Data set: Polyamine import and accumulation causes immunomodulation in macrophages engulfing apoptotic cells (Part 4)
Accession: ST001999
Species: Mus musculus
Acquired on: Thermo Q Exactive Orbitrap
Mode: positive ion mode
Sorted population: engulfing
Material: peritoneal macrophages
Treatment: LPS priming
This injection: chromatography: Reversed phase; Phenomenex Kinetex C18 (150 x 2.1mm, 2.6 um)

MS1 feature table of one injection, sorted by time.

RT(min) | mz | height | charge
1.81 | 141.102 | 8.1e4 | -
1.81 | 85.029 | 7.5e4 | -
1.81 | 137.071 | 7.4e4 | -
1.81 | 151.086 | 7.2e4 | -
1.81 | 181.014 | 1.2e6 | 1
1.81 | 212.143 | 1.1e6 | 1
1.81 | 226.012 | 9.3e5 | -
1.81 | 112.520 | 8.8e5 | -
1.81 | 110.522 | 8.2e5 | -
1.81 | 111.519 | 8.1e5 | -
1.81 | 91.505 | 8.0e5 | -
1.81 | 125.082 | 7.6e5 | -
1.81 | 89.507 | 6.6e5 | -
1.81 | 109.023 | 6.1e5 | -
1.81 | 128.107 | 4.4e5 | -
1.81 | 181.988 | 4.4e5 | -
1.81 | 218.211 | 4.3e5 | -
1.81 | 228.007 | 3.7e5 | -
1.81 | 118.050 | 2.8e5 | -
1.81 | 89.009 | 2.2e5 | -
1.81 | 143.981 | 1.6e5 | -
1.81 | 237.019 | 1.5e5 | -
1.81 | 92.504 | 1.2e5 | -
1.81 | 143.107 | 1.2e5 | -
1.81 | 184.485 | 1.2e5 | -
1.81 | 101.035 | 1.0e5 | -
1.81 | 221.993 | 9.8e4 | -
1.81 | 207.501 | 8.8e4 | -
1.81 | 261.464 | 8.6e4 | -
1.81 | 235.093 | 8.2e4 | -
1.81 | 126.055 | 8.2e4 | -
1.81 | 184.017 | 7.4e4 | -
1.82 | 213.141 | 6.4e5 | 1
1.82 | 116.107 | 6.2e5 | -
1.82 | 130.522 | 6.1e5 | -
1.82 | 251.185 | 3.6e5 | -
1.82 | 123.049 | 2.6e5 | -
1.82 | 273.166 | 2.5e5 | -
1.82 | 127.087 | 2.2e5 | -
1.82 | 169.086 | 1.8e5 | -
1.82 | 296.242 | 1.3e5 | -
1.82 | 209.013 | 1.2e5 | -
1.82 | 318.227 | 1.1e5 | -
1.82 | 241.143 | 9.6e4 | -
1.82 | 138.055 | 9.1e4 | -
1.82 | 237.109 | 7.4e4 | -
1.82 | 137.060 | 6.5e4 | -
1.82 | 291.227 | 1.8e5 | -
1.82 | 85.067 | 1.6e5 | -
1.82 | 294.190 | 1.5e5 | -
1.82 | 193.504 | 1.1e5 | -
1.82 | 308.206 | 9.9e4 | -
1.82 | 135.066 | 7.1e4 | -
1.83 | 353.115 | 3.4e5 | -
1.83 | 157.994 | 2.5e5 | -
1.83 | 261.217 | 2.0e5 | -
1.83 | 352.232 | 1.6e5 | -
1.83 | 115.076 | 1.6e5 | -
1.83 | 137.132 | 1.5e5 | -
1.83 | 290.195 | 1.1e5 | -
1.83 | 151.111 | 8.4e4 | -
1.83 | 185.983 | 8.1e4 | -
1.83 | 388.268 | 7.7e4 | -
1.83 | 327.179 | 6.2e4 | -
1.84 | 141.138 | 7.1e5 | -
1.84 | 133.530 | 5.6e5 | -
1.84 | 216.159 | 4.2e5 | -
1.84 | 341.242 | 3.3e5 | -
1.84 | 198.148 | 3.1e5 | -
1.84 | 153.054 | 2.5e5 | -
1.84 | 418.326 | 2.0e5 | -
1.84 | 316.211 | 1.6e5 | -
1.84 | 136.087 | 1.1e5 | -
1.84 | 118.028 | 9.6e4 | -
1.84 | 134.071 | 9.0e4 | -
1.84 | 348.237 | 8.7e4 | -
1.84 | 334.221 | 7.0e4 | -
1.84 | 167.092 | 5.9e4 | -
1.84 | 102.067 | 2.7e5 | -
1.84 | 390.284 | 2.5e5 | -
1.84 | 102.128 | 2.5e5 | -
1.84 | 85.068 | 2.1e5 | -
1.84 | 242.174 | 2.0e5 | -
1.84 | 218.120 | 1.8e5 | -
1.84 | 143.154 | 1.8e5 | -
1.84 | 353.221 | 1.4e5 | -
1.84 | 138.102 | 1.1e5 | -
1.84 | 150.102 | 8.9e4 | -
1.84 | 360.237 | 8.9e4 | -
1.84 | 332.206 | 8.2e4 | -
1.84 | 117.070 | 6.9e4 | -
1.84 | 227.015 | 6.6e4 | -
1.85 | 332.242 | 7.8e4 | -
1.85 | 286.200 | 5.2e4 | -
1.85 | 132.032 | 1.9e5 | -
1.85 | 184.181 | 1.8e5 | -
1.85 | 231.206 | 1.4e5 | -
1.85 | 228.159 | 1.4e5 | -
1.85 | 102.075 | 1.2e5 | -
1.85 | 302.195 | 1.1e5 | -
